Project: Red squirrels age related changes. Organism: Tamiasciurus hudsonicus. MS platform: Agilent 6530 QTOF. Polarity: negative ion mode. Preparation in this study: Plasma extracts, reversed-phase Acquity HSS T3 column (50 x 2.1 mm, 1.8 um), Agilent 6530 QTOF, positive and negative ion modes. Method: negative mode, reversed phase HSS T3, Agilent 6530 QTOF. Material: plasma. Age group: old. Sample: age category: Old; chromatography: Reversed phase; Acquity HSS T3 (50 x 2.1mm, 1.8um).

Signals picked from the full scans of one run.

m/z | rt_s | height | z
255.822 | 118 | 3.7e3 | -
164.943 | 119 | 2.3e3 | -
253.083 | 121 | 2.6e3 | -
160.058 | 122 | 1.9e3 | -
207.050 | 122 | 1.8e3 | -
180.972 | 122 | 1.4e3 | -
178.977 | 124 | 1.6e3 | -
205.839 | 125 | 1.8e3 | -
131.035 | 127 | 8.9e3 | 1
203.055 | 127 | 2.9e3 | -
145.051 | 128 | 9.5e3 | 1
225.062 | 129 | 2.1e3 | -
274.003 | 131 | 2.1e3 | -
147.065 | 131 | 2.9e3 | -
129.019 | 131 | 1.8e3 | -
164.940 | 132 | 1.4e3 | -
190.051 | 133 | 5.6e3 | -
275.064 | 134 | 3.5e3 | -
265.035 | 134 | 1.5e3 | -
117.055 | 137 | 5.8e3 | 1
174.992 | 137 | 1.7e3 | -
227.997 | 137 | 4.2e3 | -
167.047 | 137 | 3.6e3 | -
116.044 | 139 | 5.2e3 | -
172.998 | 139 | 3.6e3 | -
183.027 | 140 | 6.5e3 | 1
253.068 | 140 | 1.5e3 | -
283.067 | 141 | 1.9e3 | -
283.070 | 142 | 2.5e3 | -
227.054 | 142 | 1.4e3 | -
207.836 | 144 | 1.6e3 | -
174.956 | 145 | 3.7e3 | -
277.086 | 145 | 1.6e3 | -
269.024 | 146 | 1.5e3 | -
197.022 | 149 | 1.5e3 | -
275.056 | 149 | 3.0e3 | -
300.047 | 150 | 2.7e3 | -
290.012 | 150 | 2.1e3 | -
310.004 | 150 | 1.4e3 | -
291.942 | 151 | 3.7e3 | -
147.050 | 151 | 3.7e3 | -
439.101 | 151 | 2.3e3 | 1
443.139 | 151 | 1.5e3 | 1
290.944 | 151 | 1.4e3 | -
345.134 | 151 | 1.4e3 | -
295.052 | 151 | 4.7e3 | -
188.092 | 151 | 2.2e3 | -
422.156 | 152 | 3.4e3 | 1
257.078 | 152 | 2.3e3 | -
241.976 | 152 | 2.1e3 | -
303.081 | 152 | 1.8e3 | -
245.113 | 152 | 3.9e3 | -
276.082 | 152 | 1.9e3 | -
207.050 | 152 | 1.9e3 | -
204.005 | 152 | 1.6e3 | -
274.003 | 152 | 1.5e3 | -
284.012 | 153 | 2.4e3 | -
175.060 | 153 | 2.3e3 | -
326.910 | 153 | 2.1e3 | 1
59.014 | 153 | 1.4e3 | -
260.059 | 153 | 5.3e3 | -
200.048 | 153 | 4.5e3 | 1
445.120 | 153 | 3.9e3 | -
224.028 | 153 | 3.8e3 | -
413.103 | 153 | 3.2e3 | -
532.175 | 153 | 1.9e3 | 1
288.936 | 153 | 1.6e3 | -
420.044 | 153 | 1.4e3 | -
712.220 | 154 | 6.7e3 | 1
344.135 | 154 | 5.1e3 | -
419.117 | 154 | 4.5e3 | -
329.149 | 154 | 3.1e3 | 1
538.193 | 154 | 2.7e3 | 1
324.913 | 154 | 2.1e3 | -
289.944 | 154 | 6.0e3 | -
147.047 | 154 | 5.0e3 | 1
583.117 | 154 | 3.9e3 | 1
419.047 | 154 | 3.8e3 | -
548.149 | 154 | 2.2e3 | -
429.075 | 154 | 2.0e3 | -
421.045 | 154 | 1.4e3 | -
109.029 | 155 | 1.6e3 | -
409.092 | 155 | 1.5e3 | 1
237.066 | 155 | 2.6e3 | -
301.065 | 155 | 1.4e3 | -
304.115 | 155 | 1.4e3 | -
129.019 | 157 | 1.8e3 | -
144.066 | 157 | 9.7e3 | -
179.049 | 158 | 4.3e3 | -
120.997 | 159 | 1.4e3 | -
261.007 | 159 | 4.5e3 | 1
216.982 | 160 | 9.5e3 | -
430.155 | 167 | 1.7e3 | 1
157.011 | 168 | 2.0e3 | -
179.046 | 169 | 4.4e3 | -
147.065 | 169 | 1.8e3 | -
277.060 | 170 | 6.1e3 | 1
287.088 | 170 | 5.6e3 | 1
241.082 | 170 | 1.9e3 | -
281.086 | 170 | 1.4e3 | -
